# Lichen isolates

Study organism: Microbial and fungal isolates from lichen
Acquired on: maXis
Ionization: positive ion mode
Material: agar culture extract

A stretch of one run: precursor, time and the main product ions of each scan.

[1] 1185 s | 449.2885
strong (>30%): 449.2886
medium (5-30%): 54.9519 81.8985 97.1044 129.9845 205.7670 242.9227 243.9406 244.1668 265.9675 297.0691 300.6923 337.8543 380.9202 381.2893 389.2679 409.2369 429.2778 446.7721 447.2813 447.3192 447.7739

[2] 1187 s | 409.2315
strong (>30%): 341.2428
medium (5-30%): 200.1276 341.0189 342.2420 345.2698 350.2656 371.1660 406.3271 407.1781 407.2870 409.2316
weak (<5%): 183.9655 309.2055 339.1213 341.1714 343.2518 364.2442 407.3348

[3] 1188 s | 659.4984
strong (>30%): 341.2410 659.4973
medium (5-30%): 217.0949 261.1439 284.2709 330.1473 341.1039 342.2513 361.1366 396.2369 401.4120 431.9342 438.2862 532.3344 552.0485 569.8524 648.6394 656.4990 656.6273 657.3582 657.4808 657.5782

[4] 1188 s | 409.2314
strong (>30%): 341.2417
medium (5-30%): 121.1201 155.0576 335.8932 342.2456 349.2716 409.2273
weak (<5%): 130.8358 190.9662 216.9206 225.1105 237.1186 282.7093 307.1605 309.1240 340.2810 341.1995 350.2795 355.2904 370.1295 406.2235 407.2521

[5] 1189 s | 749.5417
strong (>30%): 749.5353
medium (5-30%): 143.1275 158.9671 291.1578 341.2339 342.2488 343.2614 371.1718 397.1725 430.9104 433.2133 477.2253 511.2763 588.1415 613.1892 614.1978 619.4783 659.3331 681.1877 682.1787 746.4398 747.5524

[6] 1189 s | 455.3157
strong (>30%): 455.3153
medium (5-30%): 141.1272 167.0634 315.1603 329.0703 329.1713 329.1776 330.1435 368.2287 373.8759 385.1696 387.1391 411.7133 423.3362 436.3755 444.7514 452.2877 452.3684 453.2044 453.2931
weak (<5%): 291.2562 337.0028

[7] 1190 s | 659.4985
strong (>30%): 341.2415 659.4981
medium (5-30%): 175.1335 216.9234 221.9769 225.1999 226.9566 251.2463 338.1438 342.2439 343.2492 353.9484 359.2063 380.9789 433.7725 477.2021 497.8374 538.3945 629.3801 656.4127 656.4535 656.4965

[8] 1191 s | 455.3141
strong (>30%): 455.3163
medium (5-30%): 315.1709 380.3231 385.1904 385.2432 386.2361 391.0406 396.9705 442.9573 452.8051 453.1609
weak (<5%): 129.9859 214.7773 228.8889 371.1758 385.3193 443.0536 452.3012 452.4072 452.7077 453.1906 453.3056

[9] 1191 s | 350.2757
strong (>30%): 99.8838 155.8567 181.8690 214.9582 216.2148 219.7941 221.2098 222.1136 242.9436 258.2287 308.7219 309.2012 321.1685 341.0564

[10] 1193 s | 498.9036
strong (>30%): 226.9510 362.9251
medium (5-30%): 75.0952 98.0698 131.8895 158.9657 162.9471 208.2468 219.9647 240.1127 265.9675 277.0948 294.9442 355.2597 430.9103 442.2946 455.3176 456.3137 457.3015 457.3302 496.2871 496.3413

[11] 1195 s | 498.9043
strong (>30%): 226.9512
medium (5-30%): 151.9427 158.9623 227.9529 294.9463 318.6682 362.9266 363.9194 430.9189 455.3131 456.3105 457.3100 466.8700 481.7721 496.8107
weak (<5%): 80.0804 88.0154 90.9790 106.9544 228.9541 360.2698 496.3101

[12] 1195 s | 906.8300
strong (>30%): 226.9507 634.8720
medium (5-30%): 158.9625 200.9502 210.9869 217.0987 229.7983 265.9509 270.9761 298.9171 309.1964 362.9305 373.1786 430.9104 455.3027 566.8835 702.8675 706.9006 770.8433 771.8386 776.7953 784.6477
